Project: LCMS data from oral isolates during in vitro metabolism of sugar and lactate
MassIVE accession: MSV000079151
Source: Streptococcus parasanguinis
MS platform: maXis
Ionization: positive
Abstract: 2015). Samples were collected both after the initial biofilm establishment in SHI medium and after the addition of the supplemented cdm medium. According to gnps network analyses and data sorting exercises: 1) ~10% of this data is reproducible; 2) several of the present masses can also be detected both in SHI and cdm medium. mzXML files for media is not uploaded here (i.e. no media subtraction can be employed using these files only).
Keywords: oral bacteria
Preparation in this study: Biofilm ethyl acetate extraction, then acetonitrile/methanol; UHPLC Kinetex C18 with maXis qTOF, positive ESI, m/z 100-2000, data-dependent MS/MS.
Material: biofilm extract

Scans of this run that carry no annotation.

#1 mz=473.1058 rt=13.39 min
| m/e | relative abundance |
| :-: | :-: |
| 473.1035 | 9999 |
| 471.2433 | 561 |
| 471.1046 | 7983 |
| 470.5624 | 764 |
| 396.1658 | 878 |
| 288.0336 | 732 |
| 286.0361 | 707 |
| 270.9734 | 903 |
| 204.0860 | 683 |
| 200.9527 | 943 |
| 173.1158 | 845 |
| 172.1141 | 6430 |
| 117.0599 | 553 |
| 116.0508 | 3147 |

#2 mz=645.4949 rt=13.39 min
| m/e | relative abundance |
| :-: | :-: |
| 645.4894 | 9999 |
| 643.6013 | 926 |
| 643.5098 | 593 |
| 642.5165 | 768 |
| 601.4213 | 546 |
| 341.3603 | 870 |
| 329.2195 | 648 |
| 318.1631 | 639 |
| 232.9574 | 537 |
| 177.1664 | 565 |
| 173.0752 | 620 |
| 158.9692 | 666 |
| 150.1265 | 1777 |
| 109.0779 | 528 |

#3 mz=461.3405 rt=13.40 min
| m/e | relative abundance |
| :-: | :-: |
| 461.3344 | 9999 |
| 459.3253 | 5141 |
| 459.2216 | 2326 |
| 442.8911 | 2654 |
| 442.8073 | 2123 |
| 423.3347 | 2408 |
| 417.3103 | 2204 |
| 326.8730 | 2367 |
| 271.2012 | 2204 |
| 255.0552 | 2163 |
| 239.1645 | 2654 |
| 195.0609 | 2448 |
| 158.9630 | 5507 |
| 149.1356 | 2123 |

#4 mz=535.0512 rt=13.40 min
| m/e | relative abundance |
| :-: | :-: |
| 533.4785 | 692 |
| 474.1032 | 928 |
| 473.1013 | 5971 |
| 472.1071 | 3357 |
| 471.1038 | 9999 |
| 300.2891 | 1411 |
| 286.0354 | 601 |
| 282.2796 | 1705 |
| 254.2453 | 542 |
| 175.1378 | 562 |
| 172.1163 | 3715 |
| 150.1264 | 666 |
| 128.1442 | 836 |
| 116.0534 | 2522 |

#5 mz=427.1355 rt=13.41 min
| m/e | relative abundance |
| :-: | :-: |
| 425.3644 | 1372 |
| 425.2455 | 1451 |
| 424.3677 | 1686 |
| 394.1567 | 1352 |
| 328.0185 | 1255 |
| 204.0795 | 1372 |
| 190.0632 | 1804 |
| 180.0497 | 1216 |
| 176.0214 | 1313 |
| 174.1125 | 1196 |
| 173.0765 | 1255 |
| 172.1175 | 3371 |
| 128.1425 | 9999 |
| 116.0512 | 1568 |

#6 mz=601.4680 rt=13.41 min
| m/e | relative abundance |
| :-: | :-: |
| 601.4657 | 9999 |
| 599.4775 | 1354 |
| 599.4097 | 1244 |
| 598.4338 | 599 |
| 512.8585 | 654 |
| 495.3299 | 654 |
| 379.8357 | 581 |
| 258.0199 | 663 |
| 236.0603 | 645 |
| 200.9533 | 590 |
| 191.0715 | 645 |
| 172.1160 | 972 |
| 158.9644 | 1108 |
| 150.1272 | 1035 |

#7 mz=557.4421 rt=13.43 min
| m/e | relative abundance |
| :-: | :-: |
| 557.4391 | 9999 |
| 555.4744 | 327 |
| 555.3976 | 698 |
| 554.5531 | 332 |
| 515.4260 | 323 |
| 511.9843 | 310 |
| 352.8834 | 302 |
| 286.2111 | 276 |
| 270.9800 | 276 |
| 244.0865 | 263 |
| 226.9511 | 577 |
| 174.9509 | 310 |
| 150.1293 | 392 |
| 134.9998 | 302 |

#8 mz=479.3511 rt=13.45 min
| m/e | relative abundance |
| :-: | :-: |
| 479.3505 | 9999 |
| 477.4207 | 1970 |
| 477.3321 | 6738 |
| 476.3929 | 2165 |
| 399.1029 | 1411 |
| 364.9771 | 1970 |
| 352.8968 | 1411 |
| 309.2910 | 1654 |
| 294.8850 | 1484 |
| 228.2340 | 1678 |
| 218.1053 | 1387 |
| 215.1469 | 1387 |
| 204.9856 | 1533 |
| 173.0791 | 1582 |

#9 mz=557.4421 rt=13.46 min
| m/e | relative abundance |
| :-: | :-: |
| 557.4391 | 9999 |
| 555.5950 | 1340 |
| 555.4050 | 2561 |
| 554.4645 | 1899 |
| 538.2136 | 1280 |
| 515.9677 | 1260 |
| 421.9108 | 1220 |
| 362.9416 | 1300 |
| 282.2767 | 2300 |
| 243.1233 | 1140 |
| 226.9487 | 2680 |
| 216.9222 | 1160 |
| 172.1153 | 1899 |
| 150.1281 | 1700 |

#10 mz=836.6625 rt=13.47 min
| m/e | relative abundance |
| :-: | :-: |
| 836.6588 | 4963 |
| 833.6560 | 711 |
| 652.5944 | 531 |
| 634.9119 | 516 |
| 566.8895 | 621 |
| 560.5094 | 501 |
| 345.2331 | 501 |
| 281.1559 | 516 |
| 226.9481 | 1272 |
| 217.1017 | 1243 |
| 216.9251 | 763 |
| 184.0712 | 839 |
| 173.0779 | 9999 |
| 150.1276 | 1295 |

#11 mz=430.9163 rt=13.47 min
| m/e | relative abundance |
| :-: | :-: |
| 429.3717 | 1850 |
| 428.4232 | 1122 |
| 392.2971 | 1372 |
| 390.9502 | 1122 |
| 363.1842 | 1081 |
| 358.3344 | 1039 |
| 303.8928 | 1330 |
| 292.1774 | 1268 |
| 240.9683 | 1164 |
| 226.9524 | 9999 |
| 216.9220 | 1060 |
| 197.9742 | 1143 |
| 158.9641 | 3720 |
| 139.1095 | 1143 |

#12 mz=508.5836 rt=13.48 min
| m/e | relative abundance |
| :-: | :-: |
| 508.5806 | 9999 |
| 506.5616 | 333 |
| 506.4630 | 342 |
| 505.4977 | 306 |
| 505.4530 | 502 |
| 505.3468 | 511 |
| 470.3351 | 269 |
| 466.3576 | 269 |
| 270.3186 | 752 |
| 269.2057 | 328 |
| 256.2998 | 383 |
| 245.1821 | 292 |
| 218.0729 | 283 |
| 172.0959 | 301 |

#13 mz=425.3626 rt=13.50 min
| m/e | relative abundance |
| :-: | :-: |
| 425.3600 | 9999 |
| 423.3657 | 359 |
| 422.4471 | 352 |
| 387.2762 | 380 |
| 385.1916 | 352 |
| 383.2878 | 339 |
| 379.2812 | 401 |
| 361.2909 | 373 |
| 295.9558 | 394 |
| 288.0312 | 325 |
| 226.9461 | 380 |
| 226.2510 | 339 |
| 215.1791 | 339 |
| 177.1983 | 525 |

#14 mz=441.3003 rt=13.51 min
| m/e | relative abundance |
| :-: | :-: |
| 441.2967 | 9999 |
| 439.3623 | 1125 |
| 439.2841 | 1199 |
| 437.5093 | 892 |
| 423.3495 | 950 |
| 421.3460 | 2120 |
| 373.3397 | 980 |
| 352.6726 | 1023 |
| 332.9643 | 877 |
| 316.1680 | 906 |
| 273.2571 | 1169 |
| 236.9845 | 892 |
| 203.1774 | 892 |
| 183.1123 | 877 |

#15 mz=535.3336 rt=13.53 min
| m/e | relative abundance |
| :-: | :-: |
| 535.3279 | 9999 |
| 533.4827 | 1618 |
| 532.5592 | 1545 |
| 532.4795 | 2849 |
| 532.3829 | 1473 |
| 532.3480 | 1594 |
| 532.0174 | 1811 |
| 315.0011 | 1594 |
| 300.2883 | 2391 |
| 282.3142 | 1860 |
| 282.2780 | 5629 |
| 150.1288 | 1545 |
| 136.1166 | 1449 |
| 129.9850 | 1522 |

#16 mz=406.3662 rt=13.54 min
| m/e | relative abundance |
| :-: | :-: |
| 406.3628 | 9999 |
| 391.3324 | 833 |
| 377.1909 | 760 |
| 355.7363 | 950 |
| 305.1920 | 760 |
| 285.2522 | 877 |
| 283.1955 | 789 |
| 184.0745 | 789 |
| 167.9904 | 789 |
| 153.0252 | 848 |
| 146.0987 | 1009 |
| 140.0525 | 804 |
| 135.0014 | 1798 |
| 119.0832 | 731 |

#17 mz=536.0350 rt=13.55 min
| m/e | relative abundance |
| :-: | :-: |
| 536.0346 | 8739 |
| 534.4974 | 6933 |
| 534.0339 | 4160 |
| 533.3855 | 4790 |
| 533.3524 | 4201 |
| 362.9342 | 3066 |
| 357.9769 | 3152 |
| 335.1647 | 2983 |
| 300.2898 | 9999 |
| 283.2815 | 3654 |
| 282.2759 | 7353 |
| 172.1161 | 4033 |
| 150.1264 | 4328 |
| 140.1443 | 4494 |

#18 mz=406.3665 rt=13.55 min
| m/e | relative abundance |
| :-: | :-: |
| 406.3660 | 9999 |
| 404.3270 | 957 |
| 403.3202 | 871 |
| 362.9228 | 906 |
| 336.1382 | 1094 |
| 290.1943 | 854 |
| 268.9616 | 1042 |
| 227.0808 | 1025 |
| 218.9201 | 1008 |
| 213.1605 | 991 |
| 184.0695 | 1111 |
| 167.9992 | 974 |
| 136.0041 | 889 |
| 135.0008 | 1128 |

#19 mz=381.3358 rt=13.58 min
| m/e | relative abundance |
| :-: | :-: |
| 381.3334 | 9999 |
| 379.3288 | 1016 |
| 379.2244 | 802 |
| 366.3772 | 1016 |
| 349.3351 | 998 |
| 243.9370 | 784 |
| 200.8605 | 802 |
| 176.0634 | 767 |
| 172.1141 | 998 |
| 158.9579 | 1283 |
| 155.0826 | 927 |
| 150.1313 | 980 |
| 142.9405 | 945 |
| 117.0698 | 784 |

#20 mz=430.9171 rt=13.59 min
| m/e | relative abundance |
| :-: | :-: |
| 429.3481 | 1395 |
| 429.3047 | 2505 |
| 294.9355 | 1418 |
| 279.1740 | 1584 |
| 278.9047 | 1489 |
| 265.0713 | 1135 |
| 227.9573 | 1466 |
| 226.9500 | 9999 |
| 208.0054 | 1466 |
| 159.9708 | 1348 |
| 158.9651 | 2198 |
| 150.1313 | 1772 |
| 109.1007 | 1560 |
| 107.0813 | 1418 |

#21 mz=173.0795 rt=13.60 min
| m/e | relative abundance |
| :-: | :-: |
| 173.0784 | 9999 |
| 160.0993 | 939 |
| 159.0877 | 508 |
| 158.0961 | 541 |
| 150.9738 | 784 |
| 145.0757 | 663 |
| 134.0971 | 541 |
| 120.9430 | 541 |
| 108.0846 | 619 |

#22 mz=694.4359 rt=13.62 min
| m/e | relative abundance |
| :-: | :-: |
| 694.4291 | 4660 |
| 691.4617 | 1417 |
| 690.5670 | 1315 |
| 430.9163 | 1273 |
| 425.1412 | 3901 |
| 424.1401 | 9999 |
| 397.1472 | 1869 |
| 396.1481 | 2258 |
| 311.2901 | 1540 |
| 228.9683 | 1355 |
| 218.9135 | 1766 |
| 212.2088 | 1457 |
| 173.0754 | 2176 |
| 150.1261 | 3203 |

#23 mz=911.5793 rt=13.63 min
| m/e | relative abundance |
| :-: | :-: |
| 911.5773 | 5126 |
| 851.6821 | 1107 |
| 848.5312 | 698 |
| 634.5570 | 782 |
| 496.5602 | 962 |
| 495.5707 | 3923 |
| 495.3565 | 770 |
| 494.5673 | 9999 |
| 490.2890 | 830 |
| 467.5600 | 686 |
| 466.5314 | 926 |
| 436.8644 | 710 |
| 200.9511 | 1071 |
| 189.1617 | 722 |

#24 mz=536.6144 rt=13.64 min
| m/e | relative abundance |
| :-: | :-: |
| 536.6097 | 9999 |
| 534.5667 | 1535 |
| 534.4930 | 3195 |
| 533.4768 | 1183 |
| 497.3700 | 2428 |
| 475.3338 | 1411 |
| 310.8366 | 1266 |
| 300.2924 | 2054 |
| 298.9696 | 1660 |
| 284.3007 | 1784 |
| 282.2842 | 2075 |
| 268.2729 | 1245 |
| 265.9603 | 1349 |
| 256.2711 | 1203 |

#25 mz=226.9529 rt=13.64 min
| m/e | relative abundance |
| :-: | :-: |
| 225.1326 | 5131 |
| 211.1127 | 6580 |
| 197.1099 | 7634 |
| 186.1082 | 5792 |
| 185.1023 | 7766 |
| 184.2039 | 8160 |
| 182.9694 | 9999 |
| 168.1426 | 7634 |
| 166.0613 | 6448 |
| 158.9643 | 5660 |
| 128.1449 | 9342 |
| 116.9686 | 6842 |
| 101.0961 | 7503 |
| 97.1003 | 6842 |

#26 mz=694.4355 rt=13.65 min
| m/e | relative abundance |
| :-: | :-: |
| 694.4281 | 5952 |
| 691.7778 | 2317 |
| 650.5225 | 1079 |
| 648.4598 | 1349 |
| 558.5089 | 1016 |
| 426.1415 | 1333 |
| 425.1421 | 1920 |
| 424.1399 | 9999 |
| 396.1445 | 1269 |
| 368.0717 | 2396 |
| 311.2890 | 1285 |
| 226.9506 | 1016 |
| 172.1194 | 984 |
| 158.9622 | 1936 |

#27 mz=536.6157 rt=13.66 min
| m/e | relative abundance |
| :-: | :-: |
| 536.6120 | 9999 |
| 534.5909 | 1246 |
| 534.5525 | 2386 |
| 534.5067 | 2473 |
| 533.3308 | 1000 |
| 368.3341 | 1035 |
| 330.9479 | 1088 |
| 310.3082 | 1526 |
| 300.2851 | 1158 |
| 282.2797 | 965 |
| 264.2741 | 1000 |
| 200.1447 | 1140 |
| 172.1130 | 1053 |
| 99.0812 | 1000 |

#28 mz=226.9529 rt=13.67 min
| m/e | relative abundance |
| :-: | :-: |
| 225.1357 | 9215 |
| 224.1333 | 4805 |
| 212.1302 | 5490 |
| 209.0975 | 5392 |
| 202.9957 | 2452 |
| 184.2058 | 7547 |
| 171.0609 | 3628 |
| 170.1537 | 5098 |
| 162.1631 | 2256 |
| 161.8920 | 3922 |
| 158.9642 | 9999 |
| 139.0508 | 6669 |
| 128.1449 | 4511 |

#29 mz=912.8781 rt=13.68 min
| m/e | relative abundance |
| :-: | :-: |
| 910.7360 | 1108 |
| 909.5647 | 726 |
| 684.5125 | 752 |
| 653.4749 | 726 |
| 499.2635 | 818 |
| 497.6573 | 699 |
| 495.5630 | 3747 |
| 494.5640 | 9999 |
| 493.3497 | 923 |
| 412.8360 | 765 |
| 365.9735 | 752 |
| 226.9488 | 1345 |
| 200.9572 | 699 |
| 163.1454 | 738 |

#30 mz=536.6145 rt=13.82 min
| m/e | relative abundance |
| :-: | :-: |
| 534.5545 | 6858 |
| 534.4965 | 4858 |
| 533.5450 | 5571 |
| 533.3159 | 5285 |
| 521.5012 | 9999 |
| 520.5063 | 4930 |
| 346.1990 | 4714 |
| 335.3541 | 4428 |
| 270.9800 | 5929 |
| 268.9445 | 4644 |
| 264.2684 | 8146 |
| 226.9548 | 4428 |
| 197.9686 | 4500 |
| 129.9876 | 5144 |

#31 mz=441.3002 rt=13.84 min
| m/e | relative abundance |
| :-: | :-: |
| 441.2980 | 5156 |
| 439.3748 | 9999 |
| 438.4992 | 895 |
| 421.3489 | 842 |
| 373.2627 | 763 |
| 309.0390 | 632 |
| 273.2668 | 632 |
| 257.1925 | 763 |
| 185.1322 | 961 |
| 181.9480 | 618 |
| 161.1258 | 961 |
| 137.1285 | 710 |
| 134.9975 | 632 |
| 116.0514 | 671 |

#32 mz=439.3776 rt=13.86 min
| m/e | relative abundance |
| :-: | :-: |
| 439.3738 | 9999 |
| 437.3546 | 776 |
| 437.2361 | 1147 |
| 423.3597 | 429 |
| 403.3525 | 511 |
| 400.9937 | 520 |
| 397.2880 | 511 |
| 276.1366 | 446 |
| 226.9455 | 404 |
| 217.9526 | 487 |
| 158.9671 | 478 |
| 150.9739 | 478 |
| 146.1011 | 470 |
| 135.1131 | 511 |

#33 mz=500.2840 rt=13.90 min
| m/e | relative abundance |
| :-: | :-: |
| 500.2816 | 9999 |
| 498.5739 | 761 |
| 498.5006 | 551 |
| 497.5758 | 1041 |
| 463.3545 | 905 |
| 462.3730 | 513 |
| 462.3368 | 739 |
| 461.3379 | 3475 |
| 459.3186 | 1590 |
| 418.2818 | 535 |
| 320.2150 | 573 |
| 310.3112 | 1417 |
| 307.9869 | 551 |
| 226.9517 | 1357 |

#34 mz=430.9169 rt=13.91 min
| m/e | relative abundance |
| :-: | :-: |
| 429.4017 | 814 |
| 429.3218 | 1172 |
| 429.2485 | 782 |
| 428.3317 | 1140 |
| 428.2897 | 1009 |
| 392.3726 | 847 |
| 363.2872 | 831 |
| 226.9508 | 9999 |
| 220.1086 | 831 |
| 212.0145 | 1075 |
| 195.0562 | 1042 |
| 167.9931 | 928 |
| 158.9663 | 2411 |
| 155.0952 | 1091 |

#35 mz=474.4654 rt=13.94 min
| m/e | relative abundance |
| :-: | :-: |
| 474.4645 | 3579 |
| 472.1046 | 758 |
| 433.3468 | 1074 |
| 419.2419 | 758 |
| 363.1656 | 611 |
| 333.1711 | 632 |
| 332.3289 | 632 |
| 311.3102 | 1357 |
| 310.3092 | 9999 |
| 308.8885 | 600 |
| 270.9758 | 895 |
| 237.1866 | 652 |
| 200.9527 | 1673 |
| 135.0002 | 1642 |

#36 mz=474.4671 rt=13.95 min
| m/e | relative abundance |
| :-: | :-: |
| 474.4648 | 4960 |
| 472.4921 | 2395 |
| 472.3344 | 1399 |
| 472.1047 | 1781 |
| 471.4793 | 1245 |
| 442.2263 | 1283 |
| 433.3484 | 1648 |
| 431.3292 | 1360 |
| 390.2196 | 1092 |
| 310.3095 | 9999 |
| 270.9782 | 1648 |
| 200.9627 | 1686 |
| 135.0031 | 2126 |
| 116.0538 | 1207 |

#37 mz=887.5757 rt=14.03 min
| m/e | relative abundance |
| :-: | :-: |
| 887.5683 | 9999 |
| 885.6895 | 2152 |
| 885.5320 | 1503 |
| 823.6534 | 1592 |
| 822.6413 | 4550 |
| 725.5266 | 1793 |
| 687.3719 | 1503 |
| 645.0193 | 1637 |
| 632.3340 | 1390 |
| 631.3328 | 1435 |
| 405.1544 | 1367 |
| 283.2736 | 1726 |
| 216.9261 | 1614 |
| 150.1269 | 1659 |

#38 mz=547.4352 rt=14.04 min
| m/e | relative abundance |
| :-: | :-: |
| 547.4310 | 9999 |
| 545.5707 | 4758 |
| 545.4915 | 5947 |
| 545.3818 | 2602 |
| 544.5353 | 3235 |
| 544.4866 | 3271 |
| 508.5456 | 3122 |
| 505.4334 | 3271 |
| 505.1641 | 2527 |
| 487.4083 | 2527 |
| 298.3498 | 5873 |
| 270.2724 | 2715 |
| 151.1358 | 2900 |
| 150.1300 | 6132 |

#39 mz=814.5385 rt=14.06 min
| m/e | relative abundance |
| :-: | :-: |
| 814.5377 | 2741 |
| 812.6036 | 995 |
| 811.6858 | 1559 |
| 811.5966 | 833 |
| 811.5129 | 1142 |
| 634.8894 | 766 |
| 576.1157 | 779 |
| 567.5779 | 752 |
| 226.9513 | 1492 |
| 217.1054 | 1008 |
| 211.0945 | 766 |
| 151.1304 | 2541 |
| 150.1276 | 9999 |
| 136.1155 | 766 |

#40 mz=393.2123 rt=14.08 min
| m/e | relative abundance |
| :-: | :-: |
| 393.2115 | 9999 |
| 391.1856 | 932 |
| 345.2380 | 826 |
| 322.9709 | 1059 |
| 260.1314 | 1440 |
| 226.9513 | 1759 |
| 218.9237 | 1229 |
| 200.9571 | 953 |
| 197.9693 | 868 |
| 175.1067 | 868 |
| 158.9585 | 1420 |
| 152.1355 | 1186 |
| 135.0001 | 1144 |
| 121.0155 | 1017 |

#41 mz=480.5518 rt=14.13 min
| m/e | relative abundance |
| :-: | :-: |
| 480.5481 | 9999 |
| 478.4533 | 1468 |
| 478.4024 | 1468 |
| 477.4787 | 1267 |
| 477.4102 | 1368 |
| 439.1310 | 2193 |
| 421.4338 | 1187 |
| 311.3105 | 1307 |
| 310.3085 | 1891 |
| 297.2484 | 1227 |
| 295.0154 | 1529 |
| 274.8884 | 1167 |
| 216.2141 | 1267 |
| 189.1591 | 1227 |

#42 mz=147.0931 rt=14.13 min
| m/e | relative abundance |
| :-: | :-: |
| 147.0906 | 770 |
| 135.1043 | 9999 |
| 134.0972 | 1889 |
| 133.9617 | 1139 |
| 132.0666 | 472 |
| 131.9604 | 833 |
| 123.9648 | 1515 |
| 121.9662 | 1402 |
| 121.0921 | 360 |
| 120.0807 | 959 |
| 118.0627 | 584 |
| 107.0733 | 589 |
| 105.9544 | 1656 |
| 103.9561 | 779 |

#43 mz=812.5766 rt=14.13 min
| m/e | relative abundance |
| :-: | :-: |
| 810.7865 | 573 |
| 808.5637 | 401 |
| 753.7086 | 408 |
| 533.3413 | 451 |
| 354.9004 | 401 |
| 233.9097 | 394 |
| 226.9519 | 795 |
| 158.9634 | 458 |
| 152.1305 | 444 |
| 151.1302 | 1383 |
| 150.1278 | 9999 |
| 136.1099 | 401 |
| 135.1034 | 394 |
| 134.0957 | 1125 |

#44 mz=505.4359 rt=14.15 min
| m/e | relative abundance |
| :-: | :-: |
| 505.4346 | 9999 |
| 503.4544 | 2871 |
| 466.3846 | 503 |
| 464.2103 | 532 |
| 463.3598 | 1151 |
| 462.3436 | 662 |
| 367.0797 | 475 |
| 310.3121 | 590 |
| 297.0702 | 489 |
| 284.2973 | 640 |
| 270.3135 | 856 |
| 256.3043 | 942 |
| 256.2667 | 878 |
| 135.0001 | 460 |

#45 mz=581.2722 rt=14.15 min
| m/e | relative abundance |
| :-: | :-: |
| 581.2668 | 9999 |
| 579.6655 | 1565 |
| 579.5569 | 1860 |
| 579.4832 | 1455 |
| 578.6708 | 2302 |
| 578.5619 | 2284 |
| 540.1969 | 1473 |
| 283.2900 | 1546 |
| 282.3362 | 1271 |
| 282.2927 | 1178 |
| 200.9627 | 1380 |
| 136.1147 | 1473 |
| 116.0527 | 3830 |
| 96.0874 | 1252 |

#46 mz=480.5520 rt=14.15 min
| m/e | relative abundance |
| :-: | :-: |
| 480.5509 | 9999 |
| 478.4492 | 1750 |
| 477.4020 | 2700 |
| 439.1350 | 1839 |
| 310.3061 | 5844 |
| 281.2237 | 2077 |
| 270.3113 | 1781 |
| 256.2684 | 2225 |
| 255.2849 | 1988 |
| 254.3001 | 1899 |
| 222.0206 | 1869 |
| 198.1821 | 2374 |
| 172.1147 | 1929 |
| 150.1342 | 1721 |

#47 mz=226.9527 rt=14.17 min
| m/e | relative abundance |
| :-: | :-: |
| 226.9561 | 5868 |
| 225.1006 | 9067 |
| 208.1757 | 9999 |
| 198.1263 | 6931 |
| 184.2025 | 9601 |
| 183.0886 | 4934 |
| 182.0828 | 5868 |
| 181.1575 | 7732 |
| 173.1059 | 7732 |
| 158.9611 | 5198 |
| 153.0625 | 5601 |
| 149.1289 | 5732 |
| 125.1354 | 5868 |
| 111.1227 | 8266 |

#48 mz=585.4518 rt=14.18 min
| m/e | relative abundance |
| :-: | :-: |
| 585.4495 | 9999 |
| 583.4590 | 439 |
| 583.4270 | 738 |
| 582.5923 | 488 |
| 530.3958 | 531 |
| 518.8401 | 384 |
| 512.3809 | 641 |
| 379.9144 | 397 |
| 333.1634 | 714 |
| 325.2427 | 391 |
| 266.1915 | 427 |
| 226.9518 | 403 |
| 151.0502 | 439 |
| 150.1266 | 1489 |

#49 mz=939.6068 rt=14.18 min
| m/e | relative abundance |
| :-: | :-: |
| 939.6074 | 9999 |
| 937.7452 | 1639 |
| 659.3690 | 1847 |
| 644.5189 | 1245 |
| 499.3302 | 1328 |
| 437.2983 | 1162 |
| 409.9233 | 1369 |
| 405.1384 | 1183 |
| 349.1729 | 1307 |
| 286.9633 | 1432 |
| 261.1277 | 1535 |
| 226.9487 | 1701 |
| 150.9768 | 1286 |
| 150.1299 | 1141 |

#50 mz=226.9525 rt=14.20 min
| m/e | relative abundance |
| :-: | :-: |
| 225.1434 | 7501 |
| 211.1293 | 9999 |
| 208.1728 | 8381 |
| 197.1135 | 9414 |
| 170.1544 | 7058 |
| 161.0203 | 7205 |
| 158.9669 | 8239 |
| 155.9768 | 6325 |
| 114.0963 | 9857 |
| 90.9787 | 9857 |

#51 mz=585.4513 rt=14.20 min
| m/e | relative abundance |
| :-: | :-: |
| 585.4491 | 9999 |
| 583.6968 | 412 |
| 583.5238 | 627 |
| 583.4411 | 884 |
| 583.3854 | 555 |
| 582.5120 | 513 |
| 582.5042 | 430 |
| 529.3822 | 1045 |
| 310.3164 | 430 |
| 257.1583 | 424 |
| 175.0710 | 615 |
| 158.9612 | 406 |
| 156.1334 | 471 |
| 150.1263 | 615 |

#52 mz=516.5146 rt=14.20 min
| m/e | relative abundance |
| :-: | :-: |
| 516.5075 | 9999 |
| 514.5312 | 4231 |
| 514.4802 | 1587 |
| 514.4417 | 1443 |
| 473.3664 | 1369 |
| 416.8629 | 1418 |
| 362.9318 | 1659 |
| 315.0481 | 1369 |
| 270.9762 | 1443 |
| 262.2513 | 1394 |
| 243.9412 | 2212 |
| 184.8892 | 1394 |
| 177.0546 | 1922 |
| 135.1205 | 1538 |

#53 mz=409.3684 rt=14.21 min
| m/e | relative abundance |
| :-: | :-: |
| 409.3655 | 9999 |
| 407.3407 | 944 |
| 407.2241 | 926 |
| 406.7182 | 1355 |
| 298.3135 | 944 |
| 273.2546 | 1132 |
| 257.2253 | 995 |
| 226.9467 | 1355 |
| 216.9218 | 909 |
| 200.2047 | 944 |
| 169.9935 | 926 |
| 161.1314 | 961 |
| 156.0961 | 909 |
| 131.0887 | 926 |

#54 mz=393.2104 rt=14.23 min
| m/e | relative abundance |
| :-: | :-: |
| 393.2119 | 9999 |
| 391.3797 | 701 |
| 390.3648 | 767 |
| 379.3209 | 848 |
| 376.2997 | 897 |
| 352.0944 | 783 |
| 284.3033 | 685 |
| 256.2143 | 848 |
| 255.9302 | 685 |
| 223.1579 | 1028 |
| 197.9749 | 718 |
| 159.1142 | 832 |
| 158.9711 | 979 |
| 150.9743 | 1011 |

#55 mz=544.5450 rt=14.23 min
| m/e | relative abundance |
| :-: | :-: |
| 544.5397 | 9999 |
| 542.4842 | 1882 |
| 541.4664 | 2196 |
| 506.3398 | 1841 |
| 504.4367 | 1527 |
| 503.4026 | 1360 |
| 501.4006 | 2364 |
| 487.4123 | 1339 |
| 408.3733 | 1360 |
| 351.3069 | 1339 |
| 283.2767 | 1380 |
| 270.7141 | 1339 |
| 150.1263 | 2239 |
| 135.0005 | 1234 |

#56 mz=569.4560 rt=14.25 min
| m/e | relative abundance |
| :-: | :-: |
| 569.4533 | 9999 |
| 567.4606 | 2110 |
| 567.4311 | 2134 |
| 566.5706 | 1870 |
| 565.5640 | 1726 |
| 522.5612 | 1750 |
| 366.1328 | 1534 |
| 362.9268 | 3117 |
| 311.3109 | 2158 |
| 282.3141 | 2134 |
| 268.3026 | 1678 |
| 266.1619 | 1583 |
| 226.9535 | 2780 |
| 158.9636 | 4963 |

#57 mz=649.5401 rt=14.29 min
| m/e | relative abundance |
| :-: | :-: |
| 649.5356 | 9999 |
| 647.5140 | 2873 |
| 647.4570 | 2420 |
| 646.4931 | 1119 |
| 609.4274 | 1498 |
| 435.2317 | 1104 |
| 324.2538 | 1044 |
| 323.2573 | 1573 |
| 311.2908 | 3071 |
| 298.2821 | 1044 |
| 283.2674 | 1119 |
| 265.2523 | 1285 |
| 185.9675 | 938 |
| 150.1258 | 2920 |

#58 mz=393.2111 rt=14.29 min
| m/e | relative abundance |
| :-: | :-: |
| 393.2071 | 9999 |
| 391.3725 | 712 |
| 391.1954 | 961 |
| 391.1658 | 854 |
| 390.2787 | 890 |
| 379.2120 | 783 |
| 267.2247 | 854 |
| 265.9606 | 712 |
| 226.9527 | 1993 |
| 204.0894 | 1050 |
| 179.0446 | 1067 |
| 173.0794 | 818 |
| 161.1489 | 818 |
| 158.9666 | 1210 |

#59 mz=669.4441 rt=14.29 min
| m/e | relative abundance |
| :-: | :-: |
| 669.4380 | 9999 |
| 667.7881 | 1682 |
| 667.5790 | 3745 |
| 666.6869 | 2275 |
| 666.5638 | 1896 |
| 666.5023 | 1896 |
| 604.5407 | 2014 |
| 380.7522 | 1800 |
| 311.2908 | 3579 |
| 283.2582 | 1493 |
| 226.9535 | 4336 |
| 173.1187 | 1516 |
| 150.1273 | 7367 |
| 133.9799 | 1470 |

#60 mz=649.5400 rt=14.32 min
| m/e | relative abundance |
| :-: | :-: |
| 649.5423 | 2971 |
| 647.5374 | 1273 |
| 647.4550 | 1308 |
| 646.6234 | 1675 |
| 646.5438 | 1214 |
| 611.4355 | 1404 |
| 609.4293 | 767 |
| 535.3311 | 1132 |
| 422.3619 | 873 |
| 359.2225 | 884 |
| 308.2285 | 790 |
| 200.9457 | 825 |
| 151.1315 | 1308 |
| 150.1280 | 9999 |

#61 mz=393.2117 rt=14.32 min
| m/e | relative abundance |
| :-: | :-: |
| 393.2089 | 9999 |
| 391.3214 | 906 |
| 352.9611 | 924 |
| 350.9785 | 906 |
| 295.0805 | 1017 |
| 256.9059 | 961 |
| 251.0384 | 943 |
| 209.1298 | 980 |
| 192.9996 | 980 |
| 158.9607 | 1053 |
| 155.0732 | 943 |
| 150.1317 | 1257 |
| 120.9892 | 1072 |
| 116.1096 | 943 |

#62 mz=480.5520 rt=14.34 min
| m/e | relative abundance |
| :-: | :-: |
| 480.5493 | 9999 |
| 478.4731 | 730 |
| 478.4388 | 1688 |
| 477.4778 | 538 |
| 385.3793 | 611 |
| 352.2469 | 538 |
| 261.2589 | 529 |
| 242.2922 | 611 |
| 217.1933 | 1049 |
| 200.1835 | 547 |
| 199.1848 | 1122 |
| 189.1645 | 602 |
| 173.0766 | 557 |
| 156.1373 | 1003 |

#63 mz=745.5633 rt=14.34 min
| m/e | relative abundance |
| :-: | :-: |
| 745.5641 | 9999 |
| 743.5790 | 1488 |
| 707.5793 | 1167 |
| 611.9221 | 1224 |
| 549.4600 | 1262 |
| 537.2824 | 1996 |
| 483.5219 | 1262 |
| 474.9339 | 2147 |
| 460.3200 | 1205 |
| 270.9771 | 1506 |
| 265.9669 | 1205 |
| 206.0128 | 1224 |
| 150.1261 | 4255 |
| 111.1141 | 1167 |

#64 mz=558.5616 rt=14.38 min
| m/e | relative abundance |
| :-: | :-: |
| 558.5582 | 9999 |
| 556.4644 | 1334 |
| 556.1693 | 327 |
| 555.4552 | 1509 |
| 515.4166 | 441 |
| 493.4400 | 332 |
| 474.0282 | 338 |
| 354.8946 | 588 |
| 352.8907 | 507 |
| 218.9172 | 321 |
| 150.1264 | 594 |
| 136.1143 | 354 |
| 134.0938 | 316 |
| 130.9902 | 338 |

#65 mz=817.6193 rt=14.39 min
| m/e | relative abundance |
| :-: | :-: |
| 817.6115 | 9999 |
| 814.7005 | 2136 |
| 814.5748 | 1410 |
| 779.5497 | 1300 |
| 551.7943 | 1322 |
| 492.5522 | 2246 |
| 457.1481 | 1520 |
| 270.9736 | 1739 |
| 268.9511 | 1344 |
| 246.9647 | 1366 |
| 243.9372 | 1344 |
| 217.1050 | 2578 |
| 165.1368 | 1410 |
| 150.1278 | 2995 |

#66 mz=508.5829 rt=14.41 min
| m/e | relative abundance |
| :-: | :-: |
| 508.5788 | 9999 |
| 506.5346 | 597 |
| 506.4337 | 740 |
| 505.4301 | 1727 |
| 469.3545 | 659 |
| 393.8795 | 429 |
| 282.3099 | 715 |
| 282.3000 | 398 |
| 264.2813 | 423 |
| 256.2981 | 603 |
| 256.2631 | 727 |
| 254.2792 | 510 |
| 217.1040 | 367 |
| 200.1853 | 373 |

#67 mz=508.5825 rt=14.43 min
| m/e | relative abundance |
| :-: | :-: |
| 508.5796 | 9999 |
| 506.5255 | 531 |
| 506.4729 | 664 |
| 506.4280 | 377 |
| 505.4323 | 621 |
| 465.4103 | 425 |
| 286.3086 | 526 |
| 282.3086 | 504 |
| 282.2788 | 950 |
| 256.2579 | 664 |
| 254.2523 | 945 |
| 242.2832 | 536 |
| 226.9478 | 451 |
| 199.1774 | 733 |

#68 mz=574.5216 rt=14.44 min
| m/e | relative abundance |
| :-: | :-: |
| 574.5262 | 8857 |
| 572.5201 | 5644 |
| 571.5134 | 2778 |
| 536.5698 | 1988 |
| 535.2585 | 1754 |
| 445.4708 | 1930 |
| 306.2776 | 1842 |
| 270.0587 | 1842 |
| 217.0983 | 1930 |
| 151.1291 | 1988 |
| 150.1257 | 9999 |
| 136.1073 | 1754 |
| 133.0666 | 1959 |
| 116.0557 | 1959 |

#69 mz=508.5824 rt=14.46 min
| m/e | relative abundance |
| :-: | :-: |
| 508.5794 | 9999 |
| 506.5664 | 516 |
| 506.4713 | 928 |
| 505.4409 | 461 |
| 310.3025 | 388 |
| 300.2838 | 394 |
| 284.2936 | 419 |
| 282.2812 | 971 |
| 272.2548 | 492 |
| 255.2527 | 540 |
| 254.2858 | 376 |
| 254.2468 | 856 |
| 158.9658 | 394 |
| 150.1242 | 388 |

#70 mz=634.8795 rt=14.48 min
| m/e | relative abundance |
| :-: | :-: |
| 632.5927 | 3149 |
| 631.5370 | 2976 |
| 596.4557 | 2837 |
| 498.4138 | 2353 |
| 430.9207 | 7197 |
| 362.9251 | 5639 |
| 283.2631 | 2180 |
| 226.9524 | 8407 |
| 167.9882 | 2387 |
| 164.0087 | 2284 |
| 159.9637 | 2180 |
| 158.9624 | 7714 |
| 150.1281 | 9999 |
| 92.9817 | 2284 |

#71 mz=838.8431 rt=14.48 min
| m/e | relative abundance |
| :-: | :-: |
| 835.6652 | 1617 |
| 702.8602 | 5229 |
| 672.4619 | 1537 |
| 643.5685 | 1698 |
| 566.8948 | 7035 |
| 559.7057 | 1860 |
| 430.9070 | 3503 |
| 362.9305 | 1590 |
| 226.9526 | 9999 |
| 184.0753 | 1617 |
| 158.9634 | 3181 |
| 151.1312 | 1725 |
| 150.1289 | 7221 |
| 136.1118 | 3073 |

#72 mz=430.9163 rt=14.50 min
| m/e | relative abundance |
| :-: | :-: |
| 429.3249 | 1008 |
| 362.9258 | 1261 |
| 359.1913 | 966 |
| 294.9462 | 700 |
| 233.1980 | 728 |
| 228.9569 | 658 |
| 226.9518 | 9999 |
| 168.9931 | 672 |
| 158.9635 | 2325 |
| 150.1321 | 700 |
| 148.1121 | 756 |
| 137.1102 | 728 |
| 135.1041 | 658 |
| 116.0517 | 840 |
